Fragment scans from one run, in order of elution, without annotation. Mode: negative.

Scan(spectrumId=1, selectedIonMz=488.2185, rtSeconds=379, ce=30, ms2=[(73.029, 2), (89.021, 3), (101.028, 2), (119.037, 1), (127.050, 10), (128.055, 7), (143.029, 3), (145.062, 100), (146.045, 16), (146.063, 27), (161.046, 4), (162.050, 2), (179.054, 4), (221.061, 3), (222.069, 2), (253.093, 2), (314.116, 3), (444.167, 5), (444.262, 6), (453.198, 5), (458.275, 1), (488.213, 15)])

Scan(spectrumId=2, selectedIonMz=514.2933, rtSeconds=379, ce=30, ms2=[(61.991, 11), (141.016, 29), (514.298, 100)])

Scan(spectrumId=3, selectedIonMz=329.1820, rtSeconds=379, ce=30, ms2=[(124.039, 51), (145.102, 66), (172.146, 48), (206.936, 79), (243.190, 100), (248.971, 43)])

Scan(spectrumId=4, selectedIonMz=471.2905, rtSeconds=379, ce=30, ms2=[(59.015, 3), (127.053, 14), (129.021, 21), (145.063, 53), (145.105, 30), (282.181, 21), (309.147, 29), (429.160, 43), (471.290, 100)])

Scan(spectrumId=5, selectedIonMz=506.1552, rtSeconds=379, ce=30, ms2=[(59.016, 6), (61.989, 3), (62.992, 6), (89.021, 3), (89.034, 1), (100.040, 4), (101.023, 10), (120.045, 5), (141.016, 6), (145.056, 4), (161.043, 9), (164.037, 100), (179.047, 5), (221.065, 14)])

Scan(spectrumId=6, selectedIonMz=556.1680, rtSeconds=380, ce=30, ms2=[(78.960, 1), (140.013, 4), (152.992, 1), (214.047, 100), (214.077, 2), (214.102, 1), (410.210, 2), (556.172, 3)])

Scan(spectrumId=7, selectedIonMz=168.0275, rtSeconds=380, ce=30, ms2=[(149.982, 100)])

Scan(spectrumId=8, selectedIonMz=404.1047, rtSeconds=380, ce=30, ms2=[(61.798, 1), (61.989, 100)])

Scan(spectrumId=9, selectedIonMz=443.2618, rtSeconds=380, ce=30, ms2=[(328.220, 100)])

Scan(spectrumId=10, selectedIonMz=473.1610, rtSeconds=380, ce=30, ms2=[(71.013, 1), (89.023, 3), (101.024, 5), (113.031, 11), (113.038, 3), (114.019, 6), (119.035, 6), (131.045, 100), (161.043, 5), (179.056, 5), (179.071, 4), (221.067, 2), (429.246, 3), (443.264, 9)])

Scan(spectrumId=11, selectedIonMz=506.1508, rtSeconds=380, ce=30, ms2=[(161.043, 17), (164.037, 100)])

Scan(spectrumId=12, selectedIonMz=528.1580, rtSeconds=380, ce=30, ms2=[(179.055, 24), (528.165, 100)])

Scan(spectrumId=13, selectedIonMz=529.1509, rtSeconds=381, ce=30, ms2=[(247.062, 16), (469.125, 9), (529.156, 100)])

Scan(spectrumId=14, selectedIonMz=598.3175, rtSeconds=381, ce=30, ms2=[(568.343, 19), (598.323, 100)])

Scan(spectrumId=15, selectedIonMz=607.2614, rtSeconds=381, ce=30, ms2=[(265.147, 100), (563.270, 4)])

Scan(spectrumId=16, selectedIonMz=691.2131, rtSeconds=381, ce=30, ms2=[(127.024, 1), (161.047, 1), (367.115, 7), (631.180, 1), (673.294, 2), (691.216, 100)])

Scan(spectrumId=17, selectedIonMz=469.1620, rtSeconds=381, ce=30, ms2=[(61.991, 81), (126.907, 93), (333.164, 100)])

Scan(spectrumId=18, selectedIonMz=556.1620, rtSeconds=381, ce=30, ms2=[(140.015, 2), (214.048, 100)])

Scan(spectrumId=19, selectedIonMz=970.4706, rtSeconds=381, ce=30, ms2=[(313.098, 1), (909.584, 1), (952.436, 7), (952.477, 6), (970.481, 100)])

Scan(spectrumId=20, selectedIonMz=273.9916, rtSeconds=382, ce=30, ms2=[(41.998, 8), (61.992, 100), (168.026, 99), (239.073, 79)])

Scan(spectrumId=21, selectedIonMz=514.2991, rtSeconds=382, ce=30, ms2=[(61.992, 9), (141.011, 56), (145.057, 100), (173.101, 31), (360.047, 67), (496.291, 53)])

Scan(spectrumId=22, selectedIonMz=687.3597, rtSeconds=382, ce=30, ms2=[(345.198, 73), (643.361, 100), (687.351, 78)])

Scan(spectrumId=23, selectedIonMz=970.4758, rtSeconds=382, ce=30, ms2=[(214.049, 3), (952.484, 28), (970.483, 100)])

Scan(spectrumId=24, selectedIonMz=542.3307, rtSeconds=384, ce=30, ms2=[(131.049, 8), (409.279, 9), (542.330, 100)])

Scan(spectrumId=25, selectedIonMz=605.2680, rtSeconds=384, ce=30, ms2=[(561.276, 30), (605.263, 100)])

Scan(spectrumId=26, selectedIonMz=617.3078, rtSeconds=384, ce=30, ms2=[(303.145, 1), (554.949, 1), (573.247, 1), (587.258, 1), (615.353, 1), (617.308, 100)])

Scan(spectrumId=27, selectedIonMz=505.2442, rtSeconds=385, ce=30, ms2=[(130.061, 3), (145.098, 4), (303.066, 4), (417.223, 12), (461.210, 45), (505.243, 100)])

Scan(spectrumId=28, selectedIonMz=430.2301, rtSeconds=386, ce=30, ms2=[(59.014, 2), (61.987, 1), (129.067, 12), (140.070, 2), (144.114, 2), (145.099, 10), (153.066, 3), (158.100, 3), (158.138, 3), (196.110, 2), (202.112, 1), (229.172, 2), (240.094, 4), (282.200, 2), (300.202, 3), (326.031, 2), (342.220, 3), (345.222, 2), (368.253, 2), (386.204, 100), (386.249, 1), (400.247, 3)])

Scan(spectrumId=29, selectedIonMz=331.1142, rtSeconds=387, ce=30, ms2=[(123.090, 46), (128.031, 71), (145.064, 25), (151.087, 34), (167.046, 36), (195.078, 19), (206.070, 100)])

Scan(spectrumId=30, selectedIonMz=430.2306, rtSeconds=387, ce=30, ms2=[(59.014, 5), (129.066, 26), (145.098, 23), (202.121, 7), (300.211, 20), (342.213, 4), (386.201, 100), (386.250, 22)])

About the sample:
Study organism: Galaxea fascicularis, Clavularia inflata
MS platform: ABI Sciex 6600 TripleTOF
Preparation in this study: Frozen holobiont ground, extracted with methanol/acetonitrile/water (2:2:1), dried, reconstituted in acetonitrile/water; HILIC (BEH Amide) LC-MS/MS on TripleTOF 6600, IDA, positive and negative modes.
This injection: material: whole coral holobiont; time: 72 h; method: HILIC, negative mode; treatment: control (27 °C)
Dataset: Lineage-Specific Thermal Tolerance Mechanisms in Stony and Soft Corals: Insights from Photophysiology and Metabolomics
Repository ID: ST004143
